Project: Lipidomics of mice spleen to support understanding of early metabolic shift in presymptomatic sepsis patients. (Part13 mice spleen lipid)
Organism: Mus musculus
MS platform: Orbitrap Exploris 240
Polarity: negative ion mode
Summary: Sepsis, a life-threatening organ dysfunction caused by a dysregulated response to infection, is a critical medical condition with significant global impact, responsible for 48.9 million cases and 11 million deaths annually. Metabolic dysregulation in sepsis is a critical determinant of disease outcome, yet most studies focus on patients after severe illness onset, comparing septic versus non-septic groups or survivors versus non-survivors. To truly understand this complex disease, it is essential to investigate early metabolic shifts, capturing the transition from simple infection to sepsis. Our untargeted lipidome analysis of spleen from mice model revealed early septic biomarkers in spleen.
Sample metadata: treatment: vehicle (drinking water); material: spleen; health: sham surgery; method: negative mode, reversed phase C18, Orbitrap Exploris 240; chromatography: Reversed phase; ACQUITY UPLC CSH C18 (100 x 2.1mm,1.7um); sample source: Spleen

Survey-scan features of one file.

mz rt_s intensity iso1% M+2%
709.543 826 5.9e5 45 -
1050.150 826 4.9e5 85 54
661.109 826 3.8e5 57 34
977.231 826 3.7e5 - -
1431.117 826 3.2e5 61 -
1305.212 826 2.8e5 50 -
715.572 826 2.4e5 - -
1324.307 826 2.0e5 - -
833.188 826 2.0e5 - -
1151.187 827 8.2e5 - -
861.183 827 6.8e5 74 77
1192.098 827 5.2e5 80 63
1031.158 827 4.9e5 - -
1040.122 827 3.8e5 62 86
1191.097 827 3.1e5 - -
936.111 827 2.7e5 - -
790.401 827 2.2e5 - -
781.504 827 1.9e5 - -
1155.191 828 8.3e5 - -
1180.193 828 6.1e5 49 -
877.123 828 5.7e5 - -
878.127 828 5.5e5 76 41
978.230 828 4.2e5 78 55
1428.120 828 3.8e5 - -
780.371 828 3.2e5 57 93
297.153 828 2.2e5 - -
231.932 828 1.9e5 - -
791.142 828 1.9e5 - -
912.671 828 1.8e5 - -
787.074 828 1.7e5 66 -
949.163 828 1.5e6 - -
950.164 828 1.4e6 92 53
1039.215 828 1.1e6 86 88
756.591 828 3.0e5 50 -
1340.067 828 2.2e5 - -
1205.279 828 2.0e5 - -
1323.107 829 3.3e5 123 -
1077.188 829 3.3e5 75 -
1174.107 829 1.7e5 - -
664.588 830 8.4e5 52 -
